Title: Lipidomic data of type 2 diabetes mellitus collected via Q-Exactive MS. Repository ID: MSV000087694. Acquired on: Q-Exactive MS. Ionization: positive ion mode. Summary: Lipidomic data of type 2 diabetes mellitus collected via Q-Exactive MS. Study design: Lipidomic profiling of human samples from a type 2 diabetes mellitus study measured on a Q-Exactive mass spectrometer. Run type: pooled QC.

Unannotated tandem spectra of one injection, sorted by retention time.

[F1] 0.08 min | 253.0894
195.0362(41)
168.9842(19)
150.9554(4)
132.9630(8)
126.9373(3)
116.9683(42)
108.9269(27)
98.9849(2)
59.0612(100)

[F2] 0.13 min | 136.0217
136.0217(100)
121.0890(1)
109.0110(1)
94.0657(6)
92.0209(2)

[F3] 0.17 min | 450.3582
344.1357(6)
268.7849(6)
149.0235(40)
138.8645(6)
109.0157(5)
92.0216(14)
60.0817(100)
59.0612(53)
55.0075(5)

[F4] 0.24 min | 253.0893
195.0362(42)
193.0025(4)
168.9841(19)
150.9559(4)
132.9631(9)
126.9375(5)
116.9683(51)
108.9270(24)
98.9848(5)
92.0195(2)
59.0613(100)

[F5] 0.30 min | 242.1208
242.1205(100)
231.8616(2)
214.0895(2)
206.8601(2)
196.0785(2)
181.0246(2)
158.0123(3)
128.0657(2)
116.9863(7)
106.0657(32)
98.9758(13)
92.0211(4)

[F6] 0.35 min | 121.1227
93.0452(100)
91.0300(13)
65.0395(20)
61.0293(14)
60.0532(29)
60.0451(21)
53.0030(24)

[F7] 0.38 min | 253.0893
211.0309(4)
195.0362(45)
168.9841(17)
132.9631(6)
126.9372(4)
116.9683(50)
108.9269(24)
98.9847(4)
59.0612(100)

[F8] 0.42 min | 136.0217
136.0216(100)
121.0887(1)
116.9685(1)
94.0656(5)

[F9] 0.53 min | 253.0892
195.0363(46)
168.9842(19)
132.9629(7)
126.9372(5)
116.9683(42)
108.9269(30)
98.9846(4)
59.0613(100)

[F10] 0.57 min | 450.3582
297.7257(6)
222.1616(4)
149.0237(26)
60.0816(100)
59.0612(45)

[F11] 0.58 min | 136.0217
136.0216(100)
121.0886(1)
107.0492(1)
94.0656(5)
72.9669(1)

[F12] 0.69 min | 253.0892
211.0312(3)
195.0362(43)
168.9840(15)
150.9554(3)
132.9631(5)
126.9376(4)
116.9683(42)
108.9269(23)
98.9846(4)
59.0612(100)

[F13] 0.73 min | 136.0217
136.0216(100)
94.0657(6)
92.0235(1)
91.0549(1)

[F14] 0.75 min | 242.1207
242.1204(100)
214.0891(2)
196.0783(3)
181.0271(2)
140.0014(2)
116.9861(4)
106.0653(30)
98.9756(10)
77.9576(1)
58.0659(2)

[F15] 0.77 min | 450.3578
420.4105(5)
149.0234(26)
106.0438(4)
78.0866(5)
71.0864(5)
60.0817(100)
59.0612(46)
57.9319(4)
54.0844(4)

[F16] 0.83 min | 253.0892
195.0361(40)
168.9840(18)
132.9633(6)
116.9682(40)
108.9269(24)
98.9849(4)
59.0612(100)

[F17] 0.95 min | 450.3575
263.9333(5)
205.7908(5)
167.0342(6)
149.0231(21)
108.0569(6)
102.9513(4)
92.0216(21)
90.9771(6)
75.0553(4)
60.0816(100)
59.0613(45)
57.0707(6)

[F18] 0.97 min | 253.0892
195.0362(41)
168.9840(15)
132.9629(6)
126.9372(4)
116.9682(41)
108.9269(29)
98.9847(3)
92.0236(2)
59.0612(100)

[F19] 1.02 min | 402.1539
402.1518(20)
375.1509(4)
374.1469(100)
331.1283(5)
267.0731(4)
243.1637(4)
241.0944(18)
229.0947(6)
216.0636(5)
212.0682(15)
200.0671(5)
173.0201(5)
108.0811(4)
105.0703(7)
92.0252(3)
92.0200(14)
83.0609(4)
70.0533(13)

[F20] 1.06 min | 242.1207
242.1205(100)
217.0147(2)
214.0894(2)
182.0629(2)
158.0121(2)
140.0026(2)
116.9861(10)
106.0655(27)
98.9759(18)
92.0229(9)
66.0755(1)
51.0276(1)

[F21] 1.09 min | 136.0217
136.0216(100)
121.0884(1)
116.9678(1)
94.0657(7)

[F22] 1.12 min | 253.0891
195.0360(37)
168.9838(15)
132.9631(6)
126.9370(5)
116.9682(44)
108.9269(24)
59.0612(100)

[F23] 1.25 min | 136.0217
136.0216(100)
121.0886(1)
116.9682(1)
94.0657(6)

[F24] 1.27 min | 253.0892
211.0311(3)
195.0361(49)
193.0030(2)
168.9839(18)
150.9559(3)
132.9630(7)
126.9368(6)
116.9682(46)
108.9269(22)
59.0612(100)

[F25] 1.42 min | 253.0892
195.0363(39)
168.9838(17)
150.9556(4)
132.9632(6)
126.9374(4)
116.9683(46)
108.9269(26)
98.9847(4)
92.0227(3)
59.0612(100)

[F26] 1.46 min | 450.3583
183.2242(5)
176.2042(5)
167.0332(5)
150.0270(5)
149.0234(37)
145.0863(4)
101.0038(5)
73.0290(5)
71.0951(4)
71.0863(6)
60.0817(100)
59.0612(27)

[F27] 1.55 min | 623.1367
623.1337(38)
349.1766(14)
349.0558(6)
331.0453(100)
305.0654(15)
287.0547(43)
269.0444(11)
243.0657(20)
225.0550(19)
199.0750(4)
181.0647(3)
168.8754(3)
161.0998(2)
92.0199(9)
70.0831(2)
70.0660(4)
56.9656(2)

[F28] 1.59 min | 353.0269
353.0273(100)
309.0370(13)
265.0467(10)
226.9513(10)
216.9223(15)
186.0059(5)
184.0943(9)
177.0611(5)
167.9942(10)
165.9787(8)
158.9639(10)
156.0419(18)
125.0209(6)
98.9195(14)
96.9578(17)
96.9222(12)
90.9772(43)
80.9485(53)

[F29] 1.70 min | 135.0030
135.0030(100)
95.8711(3)
92.0245(5)
92.0196(4)
89.9266(3)
62.9825(18)
53.9132(2)

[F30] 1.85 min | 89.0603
89.0604(19)
72.9988(3)
72.0816(5)
72.0451(86)
71.0692(6)
70.0659(100)

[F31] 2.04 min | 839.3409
454.1681(8)
453.1674(100)
438.1949(7)
437.1925(18)
426.1379(3)
425.1360(31)
92.0222(3)

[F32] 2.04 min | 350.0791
350.0794(100)
302.8950(9)
180.1867(9)
171.2088(8)
171.1197(40)
143.0884(8)
133.1040(34)
105.0731(14)
92.0220(19)
55.9465(7)
50.9931(7)

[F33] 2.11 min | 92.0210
66.0426(6)
65.0394(100)
52.0189(5)

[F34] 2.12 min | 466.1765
450.1508(6)
449.1487(53)
433.1542(3)
394.0894(9)
393.0860(100)
338.0281(3)
337.0234(58)
331.1321(4)
184.0734(3)
181.0265(2)
175.0154(7)
163.0150(4)
151.0156(3)
147.1170(2)
135.1168(2)
117.0106(4)
83.0498(21)
57.0708(9)

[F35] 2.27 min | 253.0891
195.0361(44)
193.0022(2)
168.9838(17)
150.9555(4)
147.1167(2)
132.9629(9)
126.9372(5)
119.0858(4)
116.9683(47)
108.9269(27)
98.9846(5)
92.0221(4)
59.0612(100)
57.0707(4)

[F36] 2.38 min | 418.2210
237.1643(2)
121.0925(17)
120.0891(66)
119.0858(100)
91.0550(3)

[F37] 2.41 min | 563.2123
196.0397(3)
195.0362(100)
134.9786(3)
116.9683(61)
59.0613(14)

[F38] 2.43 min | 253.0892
195.0362(51)
168.9841(14)
147.1164(3)
132.9629(7)
126.9370(3)
116.9683(42)
108.9269(21)
59.0613(100)

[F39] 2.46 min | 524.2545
452.1675(9)
451.1644(100)
433.1545(14)
395.1016(22)
387.1921(15)
377.0902(12)
331.1304(33)
313.1206(3)
275.0674(5)
231.0786(4)
181.0262(3)
175.0154(14)
165.0309(11)
147.0207(3)
117.0099(8)
83.0499(12)

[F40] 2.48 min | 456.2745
456.2711(6)
397.2012(5)
135.0802(4)
119.0858(30)
60.0816(28)
59.0612(100)

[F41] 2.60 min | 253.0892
195.0361(41)
193.0029(3)
168.9841(12)
150.9557(4)
134.0683(10)
133.0650(8)
132.9632(8)
126.9373(4)
116.9683(45)
108.9270(22)
59.0612(100)

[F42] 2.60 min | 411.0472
393.3212(3)
269.9003(2)
217.0179(100)
123.0690(2)
92.0221(11)
86.0326(2)
85.0289(6)
59.0611(20)

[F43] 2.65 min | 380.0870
339.0380(5)
195.0360(100)
186.0578(66)
174.1490(4)
133.0854(4)
116.9681(71)
89.0603(14)
50.8970(3)

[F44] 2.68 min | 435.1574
435.1573(100)
393.1803(4)
392.0202(3)
380.8615(3)
220.1330(5)
163.0758(6)
138.9055(3)
123.1176(5)
119.0855(6)
98.9847(4)
81.0705(4)
71.0858(3)
59.0612(5)

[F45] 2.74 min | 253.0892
195.0362(52)
168.9841(16)
132.9628(6)
126.9372(3)
116.9683(44)
108.9269(21)
59.0612(100)

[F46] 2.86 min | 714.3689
521.3420(3)
520.3403(22)
519.3244(2)
491.1463(2)
185.0768(3)
184.0734(100)
125.0000(8)
117.0106(3)
104.1076(4)
89.0603(2)
86.0970(14)
60.0816(3)

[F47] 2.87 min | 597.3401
597.3409(100)
213.9586(2)
195.0371(4)
184.0737(17)
116.9683(3)
107.0749(2)
92.0204(8)
86.0970(3)

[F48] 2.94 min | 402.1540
402.1526(23)
392.9521(4)
380.3766(4)
375.1514(13)
374.1471(100)
359.1344(4)
241.0945(20)
229.0954(7)
216.0630(6)
212.0678(7)
200.0679(6)
188.0683(6)
173.0205(6)
105.0703(4)
84.0689(4)
83.0609(18)
70.0533(20)
59.0612(5)

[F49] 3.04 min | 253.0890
195.0361(41)
193.0031(3)
168.9840(17)
150.9556(2)
132.9631(7)
126.9373(5)
116.9682(50)
108.9269(25)
92.0233(5)
59.0612(100)

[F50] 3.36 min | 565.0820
547.3318(7)
372.0573(4)
371.0542(62)
329.0068(8)
310.9949(7)
268.9497(6)
195.0362(100)
159.0149(4)
133.0857(10)
118.9839(2)
116.9682(58)
89.0602(16)

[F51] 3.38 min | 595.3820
595.3820(100)
550.2988(4)
520.3379(5)
356.0179(4)
256.3034(4)
195.0362(7)
184.0738(16)
116.9686(6)
104.1075(26)
92.0200(17)

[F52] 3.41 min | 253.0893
195.0362(54)
168.9839(12)
132.9630(6)
126.9371(4)
119.0855(3)
116.9682(39)
108.9268(17)
98.9846(3)
59.0612(100)

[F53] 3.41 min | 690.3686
497.3456(2)
496.3398(27)
184.0733(100)
125.0001(6)
104.1072(3)
86.0970(13)
60.0816(3)

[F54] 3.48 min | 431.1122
428.8312(3)
389.9735(3)
237.0829(83)
195.0361(79)
134.9789(11)
116.9683(100)
92.0247(6)
92.0188(7)
60.0815(4)
56.0613(2)
55.8952(2)
50.9590(2)

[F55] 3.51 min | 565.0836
547.3319(3)
372.0576(2)
371.0542(62)
353.0453(2)
329.0082(8)
310.9966(5)
268.9499(6)
195.0361(100)
192.8968(2)
184.8561(4)
159.0148(3)
133.0858(4)
118.9839(4)
116.9682(61)
92.0201(3)
89.0603(12)

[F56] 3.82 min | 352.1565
352.1565(13)
324.1505(100)
324.1123(4)
281.1329(15)
280.1243(7)
266.1091(4)
253.1135(10)
239.0978(9)
212.0870(10)
191.0978(8)
179.0979(7)
162.0712(7)
150.0714(8)
138.0714(9)
123.0244(14)
109.0451(8)
105.0703(9)
92.0203(9)

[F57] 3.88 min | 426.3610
426.3575(57)
144.1022(3)
85.0290(100)
60.0815(10)

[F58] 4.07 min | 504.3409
504.3455(100)
445.2715(10)
184.0737(7)
181.0256(3)
163.0156(20)
133.0872(2)
124.9999(15)
121.1016(2)
98.9846(2)
95.0861(2)
92.0257(3)
92.0195(9)
86.0970(66)
81.0703(2)
71.0737(10)
69.0706(3)
67.0549(2)
56.0387(4)

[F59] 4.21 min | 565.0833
548.3392(4)
547.3301(5)
371.0544(60)
329.0078(11)
310.9971(6)
268.9499(5)
195.0362(100)
184.8562(4)
177.1121(2)
133.0858(10)
118.9842(2)
116.9683(60)
92.0217(5)
89.0603(17)

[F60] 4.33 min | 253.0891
195.0362(41)
193.0035(3)
168.9840(16)
150.9554(3)
132.9629(7)
126.9371(3)
116.9683(41)
108.9269(25)
98.9846(3)
59.0612(100)
